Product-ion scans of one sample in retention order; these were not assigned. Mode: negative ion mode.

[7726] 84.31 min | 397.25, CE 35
311.00, 32
325.37, 50
333.22, 26
335.27, 46
343.33, 88
345.68, 38
351.22, 92
353.10, 72
360.99, 25
379.39, 100

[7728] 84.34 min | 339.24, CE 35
183.09, 7
271.43, 5
275.74, 4
277.42, 3
295.23, 7
321.35, 100
322.15, 5
323.36, 19
324.09, 2

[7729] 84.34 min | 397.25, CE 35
249.24, 12
325.38, 12
333.46, 9
339.34, 13
343.45, 82
353.26, 56
355.42, 12
361.92, 11
379.17, 100
379.87, 21

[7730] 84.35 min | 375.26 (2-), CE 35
193.29, 3
255.16, 6
329.16, 11
331.16, 13
333.09, 3
339.42, 9
343.38, 14
355.10, 4
357.29, 100
359.11, 3

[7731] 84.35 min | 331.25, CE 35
191.05, 8
235.04, 6
251.31, 8
268.22, 18
269.37, 8
285.22, 38
295.21, 6
297.14, 8
313.30, 100
315.17, 8

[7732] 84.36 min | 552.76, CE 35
219.84, 14
221.86, 51
454.41, 18
456.29, 100
457.11, 27
506.13, 18
508.12, 29
509.23, 15
516.13, 26
535.49, 57

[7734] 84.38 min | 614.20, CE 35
309.23, 50
393.99, 26
415.03, 55
455.31, 21
489.46, 60
560.23, 20
567.45, 18
577.55, 32
590.62, 38
595.74, 100

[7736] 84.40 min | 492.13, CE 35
227.44, 6
445.61, 30
446.48, 16
448.32, 6
454.15, 98
455.46, 38
456.33, 100
473.95, 23
474.70, 9
482.99, 10

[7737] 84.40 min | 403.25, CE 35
284.68, 6
340.32, 76
358.12, 100
358.89, 6
367.68, 5
368.46, 8
369.46, 6
385.78, 20
386.51, 19
387.21, 16

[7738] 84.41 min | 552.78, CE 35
203.94, 13
221.93, 36
456.30, 100
457.13, 13
484.16, 16
506.13, 18
514.33, 19
515.20, 16
516.37, 17
534.63, 15

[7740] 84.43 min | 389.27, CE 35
158.93, 4
199.21, 2
327.25, 2
343.19, 12
371.35, 100
372.38, 15
373.39, 12

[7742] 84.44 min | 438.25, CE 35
332.05, 21
392.95, 20
394.33, 44
400.09, 24
402.30, 50
403.43, 36
420.01, 100
421.23, 80
436.15, 26
437.86, 24

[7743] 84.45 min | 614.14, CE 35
280.18, 48
485.29, 49
546.03, 45
567.27, 100
578.31, 47
587.66, 51
591.73, 68
595.47, 49
596.68, 96
614.02, 89

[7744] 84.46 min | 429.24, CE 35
263.18, 14
293.10, 38
339.35, 24
343.09, 100
352.18, 12
357.55, 12
382.09, 13
410.85, 37
411.56, 39
413.38, 22

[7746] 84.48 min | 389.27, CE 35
277.37, 2
343.35, 13
345.19, 5
353.48, 3
371.27, 100
372.31, 27
373.40, 17
389.25, 3

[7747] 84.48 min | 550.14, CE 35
201.93, 5
217.64, 5
219.90, 46
395.46, 4
419.34, 3
454.19, 100
490.86, 5
505.73, 13
514.11, 25
532.32, 11

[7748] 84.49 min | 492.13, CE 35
419.34, 4
445.42, 4
446.21, 6
448.37, 3
454.20, 58
455.16, 23
456.34, 100
473.90, 10
474.88, 9
477.28, 3

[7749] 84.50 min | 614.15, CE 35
514.21, 26
518.40, 23
562.30, 51
568.40, 45
569.91, 25
577.52, 25
578.43, 98
595.16, 100
596.26, 63
597.22, 23

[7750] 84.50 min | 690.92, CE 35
532.90, 37
622.32, 19
625.02, 20
644.40, 27
659.10, 25
667.87, 100
668.56, 33
672.33, 31
673.10, 50
690.97, 47

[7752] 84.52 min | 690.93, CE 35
470.23, 65
575.24, 28
603.84, 32
644.87, 27
653.18, 39
654.54, 45
655.67, 29
662.87, 61
673.21, 100
690.80, 68

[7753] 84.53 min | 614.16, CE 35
516.16, 24
545.57, 20
559.97, 22
567.69, 36
569.51, 28
586.66, 27
591.46, 31
595.41, 55
596.30, 100
596.93, 63

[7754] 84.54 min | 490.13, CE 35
443.30, 8
444.08, 4
445.34, 3
452.28, 2
454.24, 100
455.03, 3
471.25, 2
472.35, 3

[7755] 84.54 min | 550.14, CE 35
201.79, 16
219.85, 77
419.40, 8
454.34, 100
504.08, 9
506.25, 6
514.32, 28
532.23, 23
533.02, 14
547.37, 7

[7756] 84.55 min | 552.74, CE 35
221.87, 43
456.23, 100
457.07, 8
506.01, 15
508.05, 10
516.26, 12
534.69, 10
535.52, 11
544.28, 15
552.97, 13

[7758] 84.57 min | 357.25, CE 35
215.11, 5
243.18, 4
257.14, 7
271.20, 4
285.21, 6
297.33, 3
299.34, 4
323.33, 14
339.25, 100
341.39, 8

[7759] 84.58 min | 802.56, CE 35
458.15, 5
558.37, 2
566.79, 3
705.65, 3
729.24, 4
738.63, 4
742.63, 100
756.35, 5
782.04, 2
784.07, 4

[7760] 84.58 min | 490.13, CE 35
205.74, 2
399.50, 2
401.11, 4
443.26, 6
444.32, 8
452.31, 3
454.27, 100
471.39, 4
472.33, 2

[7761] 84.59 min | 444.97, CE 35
372.43, 3
381.11, 100
398.71, 4
399.36, 3
400.25, 4
401.43, 3
427.31, 3

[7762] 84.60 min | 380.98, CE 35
231.02, 34
251.61, 15
276.92, 20
313.25, 67
333.25, 19
346.40, 15
361.08, 19
362.31, 25
363.27, 100
372.27, 19

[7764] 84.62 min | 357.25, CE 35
229.16, 4
255.30, 3
257.24, 3
271.33, 4
285.16, 5
299.31, 8
313.22, 4
323.26, 19
339.26, 100
341.27, 10

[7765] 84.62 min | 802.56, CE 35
637.27, 4
690.07, 4
741.55, 2
742.56, 100
756.69, 7
760.08, 3
784.06, 2
802.66, 6

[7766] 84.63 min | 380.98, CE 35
169.02, 49
293.23, 33
300.52, 24
313.20, 45
335.09, 51
361.01, 39
362.32, 75
362.94, 27
363.61, 100
365.47, 28

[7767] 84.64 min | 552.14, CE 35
203.89, 11
221.93, 55
454.28, 7
456.24, 100
505.36, 12
506.43, 23
514.26, 21
516.11, 17
533.89, 12
535.15, 22

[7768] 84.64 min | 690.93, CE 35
439.01, 13
537.34, 19
629.02, 24
632.96, 38
644.58, 100
647.35, 24
654.30, 30
657.14, 19
672.59, 94
690.58, 12

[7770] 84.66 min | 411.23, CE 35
289.19, 11
321.37, 15
339.25, 100
357.41, 49
365.11, 19
367.28, 25
375.11, 57
391.02, 23
392.40, 49
393.12, 17

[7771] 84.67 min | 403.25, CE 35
150.99, 5
341.31, 65
342.95, 5
347.20, 5
359.25, 95
360.94, 7
367.17, 5
387.38, 100
388.46, 13
389.54, 5

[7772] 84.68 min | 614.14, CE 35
343.52, 33
460.84, 39
469.10, 39
511.49, 59
516.50, 28
517.53, 32
549.82, 31
568.13, 100
576.76, 39
596.40, 66

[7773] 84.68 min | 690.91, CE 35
413.58, 37
541.14, 49
622.60, 55
644.88, 100
667.55, 39
672.88, 75
673.66, 60
681.37, 32
682.05, 35
690.99, 34

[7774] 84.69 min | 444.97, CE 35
381.10, 100
388.27, 4
398.76, 2
399.43, 14
400.74, 13
408.52, 5
426.71, 6
427.48, 5

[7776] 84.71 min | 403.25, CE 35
309.22, 4
331.32, 4
339.36, 76
357.15, 100
357.85, 4
359.25, 4
359.92, 5
367.28, 4
385.30, 51
387.32, 9

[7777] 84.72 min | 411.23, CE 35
303.29, 15
317.43, 11
339.33, 100
357.37, 32
367.20, 22
368.06, 15
390.35, 16
392.36, 41
393.15, 34
395.17, 30

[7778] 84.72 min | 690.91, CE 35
363.08, 13
587.08, 28
622.37, 25
623.05, 70
651.93, 53
654.66, 14
671.86, 15
673.08, 100
676.10, 14
690.87, 52

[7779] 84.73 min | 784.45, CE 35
454.18, 100
455.36, 63
531.42, 7
625.56, 7
709.21, 6
731.97, 7
738.87, 14
749.66, 44
766.89, 27
767.82, 11

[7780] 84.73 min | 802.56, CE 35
533.13, 6
735.28, 7
742.57, 33
743.49, 100
756.98, 8
757.72, 9
760.70, 8
767.26, 20
785.33, 24
802.81, 8

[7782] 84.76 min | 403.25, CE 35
152.96, 6
273.16, 4
339.26, 53
357.18, 100
359.11, 9
364.23, 4
385.16, 52
387.45, 26
388.41, 4
397.49, 11

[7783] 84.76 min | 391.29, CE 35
327.29, 20
337.41, 2
345.22, 100
347.11, 2
363.47, 3
373.36, 28
375.26, 6

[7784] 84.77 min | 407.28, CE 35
329.36, 4
343.36, 11
361.21, 3
389.36, 100

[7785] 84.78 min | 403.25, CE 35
289.46, 4
314.20, 3
337.27, 3
341.36, 70
359.24, 75
359.94, 4
380.83, 5
385.29, 7
387.37, 100
389.45, 7

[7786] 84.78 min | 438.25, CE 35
331.09, 73
368.46, 45
375.50, 64
392.04, 100
392.86, 96
402.13, 51
409.66, 64
410.67, 57
419.31, 89
421.20, 92

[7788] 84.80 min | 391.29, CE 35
289.02, 3
317.00, 4
327.38, 19
337.17, 4
345.31, 100
347.18, 3
372.69, 4
373.36, 49
374.26, 4
375.21, 5

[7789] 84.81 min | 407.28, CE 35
310.96, 3
329.31, 5
343.31, 8
389.37, 100

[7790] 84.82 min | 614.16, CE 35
280.00, 34
355.28, 22
505.66, 33
522.97, 29
540.03, 22
578.25, 30
580.99, 47
595.68, 22
596.82, 36
614.50, 100

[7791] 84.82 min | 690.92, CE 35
296.19, 18
607.00, 32
641.13, 19
646.15, 43
654.44, 48
662.68, 22
672.43, 100
673.16, 48
675.20, 33
690.77, 15

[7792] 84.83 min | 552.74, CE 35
221.89, 81
296.02, 15
456.28, 100
457.49, 38
506.28, 37
507.00, 25
514.20, 38
516.36, 41
534.35, 31
535.36, 33

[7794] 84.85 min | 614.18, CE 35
408.72, 32
555.87, 32
567.63, 52
570.13, 45
578.34, 60
594.29, 49
595.63, 44
596.47, 100
605.03, 29
605.69, 55

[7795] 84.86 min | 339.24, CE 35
183.11, 9
211.13, 3
271.25, 3
275.05, 2
285.20, 6
292.96, 3
295.30, 10
311.42, 7
321.31, 100
323.34, 19

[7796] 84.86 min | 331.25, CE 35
234.68, 4
251.35, 5
268.40, 29
269.26, 7
274.78, 5
285.12, 50
287.18, 8
311.43, 4
313.17, 100
315.95, 5

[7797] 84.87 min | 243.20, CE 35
171.16, 100
183.19, 4
197.25, 5
198.96, 4
225.21, 19
225.98, 5

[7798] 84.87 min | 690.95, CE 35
331.98, 18
361.17, 17
544.41, 24
644.46, 71
647.12, 100
654.47, 19
659.13, 24
672.03, 19
673.03, 100
690.78, 37

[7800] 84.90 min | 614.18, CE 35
341.60, 42
567.94, 56
569.36, 49
570.42, 43
575.79, 36
578.64, 57
595.99, 100
596.70, 50
599.28, 47
614.30, 51

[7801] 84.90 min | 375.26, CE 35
125.06, 3
173.27, 3
306.88, 2
329.24, 14
331.21, 15
339.26, 10
341.33, 18
343.39, 23
355.07, 4
357.33, 100

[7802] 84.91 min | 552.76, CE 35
203.96, 13
221.93, 53
454.43, 12
455.52, 14
456.34, 100
506.23, 17
507.59, 13
516.04, 29
534.30, 11
535.17, 16

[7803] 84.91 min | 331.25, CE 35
231.33, 3
251.09, 7
253.45, 4
268.23, 6
277.04, 3
285.17, 34
287.19, 13
295.25, 7
311.58, 3
313.30, 100

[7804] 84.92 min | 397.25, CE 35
281.24, 27
309.11, 22
311.08, 32
335.24, 38
341.20, 25
343.33, 38
350.97, 30
352.71, 39
361.32, 19
379.15, 100

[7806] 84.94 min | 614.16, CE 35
256.28, 52
304.86, 49
507.57, 50
567.92, 31
578.61, 100
594.19, 48
595.49, 43
596.43, 41
605.20, 43
613.80, 28

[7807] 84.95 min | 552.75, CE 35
203.78, 14
221.90, 100
451.34, 10
456.15, 96
506.11, 49
507.17, 44
508.48, 17
534.55, 27
535.52, 12
553.05, 25

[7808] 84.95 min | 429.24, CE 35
323.34, 16
325.42, 49
339.22, 43
341.36, 20
343.22, 47
384.24, 23
385.27, 33
411.12, 100
411.92, 20
413.06, 23

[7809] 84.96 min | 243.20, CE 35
159.10, 3
171.16, 100
181.10, 4
197.14, 16
199.06, 5
206.99, 7
223.17, 4
225.29, 17
226.19, 3
227.00, 7

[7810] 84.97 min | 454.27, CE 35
200.95, 3
407.55, 10
408.44, 100
418.03, 2
436.11, 7
445.31, 2

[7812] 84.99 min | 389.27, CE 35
343.28, 14
371.32, 100
372.42, 15
373.42, 13
374.53, 3

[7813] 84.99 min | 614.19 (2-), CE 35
361.11, 30
381.48, 33
390.06, 30
395.03, 35
541.67, 45
546.21, 37
567.92, 25
570.50, 100
595.58, 39
596.58, 39

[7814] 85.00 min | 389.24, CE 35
158.94, 3
199.19, 3
213.16, 2
343.41, 8
371.34, 100
372.30, 14
373.38, 16

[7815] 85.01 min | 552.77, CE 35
219.74, 27
221.87, 90
456.15, 100
480.45, 24
506.34, 29
507.50, 32
508.20, 30
514.32, 32
516.20, 31
534.54, 38

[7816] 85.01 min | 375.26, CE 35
183.03, 3
193.00, 7
311.02, 7
331.20, 14
332.89, 4
339.70, 6
343.43, 15
355.05, 4
357.36, 100
359.39, 7

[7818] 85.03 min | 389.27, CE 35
199.16, 2
343.35, 7
353.07, 2
371.30, 100
372.38, 9
373.42, 13
374.27, 4

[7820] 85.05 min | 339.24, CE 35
183.12, 4
227.13, 3
243.38, 4
271.21, 7
275.14, 3
276.31, 3
285.11, 3
295.34, 6
321.33, 100
323.16, 28

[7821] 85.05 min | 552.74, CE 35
221.78, 72
455.53, 19
456.34, 100
457.41, 15
479.19, 13
506.11, 11
508.12, 13
514.16, 10
517.27, 13
534.40, 16

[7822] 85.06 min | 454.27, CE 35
200.96, 4
407.86, 44
408.50, 100
410.71, 3
418.26, 3
419.12, 2
435.59, 6
436.25, 5

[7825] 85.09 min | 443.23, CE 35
283.13, 20
353.14, 61
387.50, 100
389.48, 40
397.32, 52
398.34, 26
399.20, 36
416.38, 23
425.40, 59
426.30, 42

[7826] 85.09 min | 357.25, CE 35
341.27, 100
343.43, 5

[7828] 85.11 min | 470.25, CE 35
406.41, 24
423.86, 18
426.32, 71
432.28, 16
434.33, 100
451.14, 15
452.33, 45
453.05, 30
454.31, 16
455.19, 14

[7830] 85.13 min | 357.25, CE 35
229.13, 3
243.13, 4
255.27, 3
257.28, 4
271.27, 5
285.27, 5
299.29, 3
323.28, 14
339.29, 100
341.37, 8

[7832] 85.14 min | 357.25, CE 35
340.40, 10
341.30, 100
343.37, 4

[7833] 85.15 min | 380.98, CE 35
118.84, 39
169.01, 20
293.28, 47
312.28, 34
313.27, 25
335.01, 42
337.21, 86
361.11, 28
362.27, 54
363.39, 100

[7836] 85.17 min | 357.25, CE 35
229.18, 5
257.28, 3
271.28, 4
285.21, 6
299.29, 3
313.36, 4
315.20, 3
323.29, 14
339.27, 100
341.27, 8

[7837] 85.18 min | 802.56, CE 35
645.15, 3
690.43, 4
707.18, 3
724.89, 3
742.49, 100
756.51, 9
766.85, 3
770.09, 3
784.10, 4
802.59, 3

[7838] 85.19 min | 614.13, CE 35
233.48, 52
437.54, 57
465.92, 39
567.98, 68
570.33, 54
576.70, 30
595.57, 31
596.33, 69
597.10, 100
604.79, 50

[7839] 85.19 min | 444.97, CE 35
377.06, 2
381.03, 100
388.49, 4
391.38, 3
399.03, 3
408.17, 2
426.88, 9
435.31, 5

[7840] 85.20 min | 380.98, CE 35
210.37, 31
293.57, 48
313.37, 29
318.41, 31
319.02, 31
336.06, 31
337.30, 57
345.38, 30
362.28, 73
363.22, 100

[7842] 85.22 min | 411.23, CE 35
319.25, 7
323.34, 16
339.29, 100
357.40, 93
367.09, 36
391.38, 19
392.51, 35
393.41, 47
394.99, 28
396.24, 15

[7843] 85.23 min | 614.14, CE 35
338.01, 34
400.40, 25
445.20, 48
529.43, 28
569.40, 67
590.27, 45
595.81, 100
597.60, 35
600.95, 46
609.51, 43

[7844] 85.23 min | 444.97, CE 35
321.20, 3
347.95, 3
354.43, 4
360.19, 2
381.04, 100
398.44, 5
399.42, 7
400.91, 3
407.61, 2
427.17, 4

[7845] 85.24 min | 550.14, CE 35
201.81, 7
219.93, 100
454.25, 98
505.21, 27
506.60, 8
513.75, 10
514.38, 28
531.71, 28
532.65, 44
535.36, 12

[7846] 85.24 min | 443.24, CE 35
277.24, 22
335.24, 11
337.47, 18
353.40, 25
387.36, 66
389.40, 20
397.45, 28
399.38, 33
424.98, 100
425.81, 19

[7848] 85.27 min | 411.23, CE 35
263.05, 25
321.36, 26
339.29, 100
357.45, 64
367.25, 31
368.26, 13
390.42, 12
392.41, 26
393.36, 47
395.22, 26

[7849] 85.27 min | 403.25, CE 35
338.81, 12
339.43, 50
357.19, 100
358.66, 12
359.27, 5
367.18, 9
368.26, 6
375.51, 9
385.12, 89
387.25, 35

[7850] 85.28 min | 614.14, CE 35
414.22, 12
467.30, 23
472.19, 17
491.70, 26
567.15, 30
568.16, 22
568.92, 25
595.96, 100
597.42, 14
599.00, 18

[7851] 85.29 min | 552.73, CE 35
221.87, 63
456.27, 100
457.38, 17
495.19, 19
497.68, 10
506.50, 11
507.46, 9
508.25, 15
521.50, 21
535.09, 21

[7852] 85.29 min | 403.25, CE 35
313.51, 3
341.30, 83
359.17, 48
369.23, 4
385.02, 7
386.77, 29
387.40, 100
388.41, 7
389.49, 10
399.19, 4

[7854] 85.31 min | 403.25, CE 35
339.28, 100
341.35, 6
345.13, 4
357.15, 85
359.22, 19
367.21, 11
383.38, 5
385.21, 37
386.17, 10
387.31, 27

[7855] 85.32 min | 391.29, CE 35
293.76, 2
317.00, 3
327.35, 33
337.24, 7
345.22, 100
355.24, 8
356.22, 2
373.33, 35
374.31, 3
375.57, 7

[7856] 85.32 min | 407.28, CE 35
311.04, 2
329.31, 3
343.42, 8
361.10, 3
389.36, 100

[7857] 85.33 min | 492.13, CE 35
445.37, 5
447.10, 2
454.25, 35
455.28, 24
456.30, 100
473.45, 3
474.22, 4

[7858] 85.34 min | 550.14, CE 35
201.83, 12
219.89, 52
454.25, 100
470.47, 3
497.80, 4
504.13, 7
506.46, 8
514.27, 30
532.13, 8
534.19, 3

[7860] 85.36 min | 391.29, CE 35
327.46, 21
345.21, 100
346.89, 3
355.43, 4
372.17, 5
373.34, 33
375.35, 2

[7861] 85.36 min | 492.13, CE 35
428.15, 2
445.37, 9
446.34, 3
447.65, 3
454.18, 58
455.22, 36
456.29, 100
474.10, 9
475.33, 3
483.63, 4

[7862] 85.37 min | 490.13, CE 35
416.90, 4
443.24, 7
444.35, 8
453.20, 6
454.27, 100
471.29, 7
479.36, 2

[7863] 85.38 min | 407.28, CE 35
311.13, 3
329.47, 3
343.42, 9
361.01, 3
389.38, 100

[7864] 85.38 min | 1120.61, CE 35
868.63, 10
928.05, 11
1027.99, 100
1076.04, 40
1084.07, 33
1102.46, 18
1103.51, 29
1111.61, 27
1120.81, 26

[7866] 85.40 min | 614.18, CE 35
368.46, 34
444.41, 27
453.83, 38
469.27, 28
510.40, 32
552.46, 42
568.16, 34
572.18, 31
595.79, 100
605.39, 40

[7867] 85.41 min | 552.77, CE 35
203.84, 25
221.88, 67
454.26, 38
455.71, 15
456.37, 100
457.18, 28
506.30, 13
507.40, 22
508.22, 22
516.16, 17

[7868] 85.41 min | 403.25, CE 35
205.37, 2
340.82, 8
341.43, 30
359.25, 42
361.07, 5
365.30, 5
370.37, 2
375.71, 2
387.36, 100
389.42, 10

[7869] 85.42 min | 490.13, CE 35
162.07, 3
443.31, 10
444.15, 7
445.82, 2
453.77, 20
454.41, 100
471.49, 5
472.19, 10
472.95, 10
489.94, 2

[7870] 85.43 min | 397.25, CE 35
251.45, 30
325.43, 40
328.32, 17
333.23, 25
335.38, 17
343.28, 100
351.45, 19
352.84, 17
379.21, 75
380.08, 36

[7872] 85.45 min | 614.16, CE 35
236.92, 40
369.53, 21
387.63, 21
465.97, 23
510.92, 27
523.48, 30
541.20, 46
567.08, 21
595.81, 100
596.85, 37

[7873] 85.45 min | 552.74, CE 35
203.94, 21
219.89, 15
221.88, 65
456.31, 100
457.41, 14
461.93, 15
486.95, 12
516.42, 34
534.73, 30
552.85, 15

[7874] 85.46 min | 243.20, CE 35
141.13, 11
171.23, 100
174.91, 15
181.01, 15
197.30, 54
199.14, 49
200.27, 11
225.02, 70
226.00, 48
227.14, 15

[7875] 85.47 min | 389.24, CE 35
325.47, 3
342.66, 2
343.33, 4
353.28, 3
370.66, 7
371.34, 100
372.47, 15
373.38, 15

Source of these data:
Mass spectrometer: LTQ-FT (Thermo Fisher Scientific)
Sample: a blank or control run
Project: LC-MS analysis of parsley
Repository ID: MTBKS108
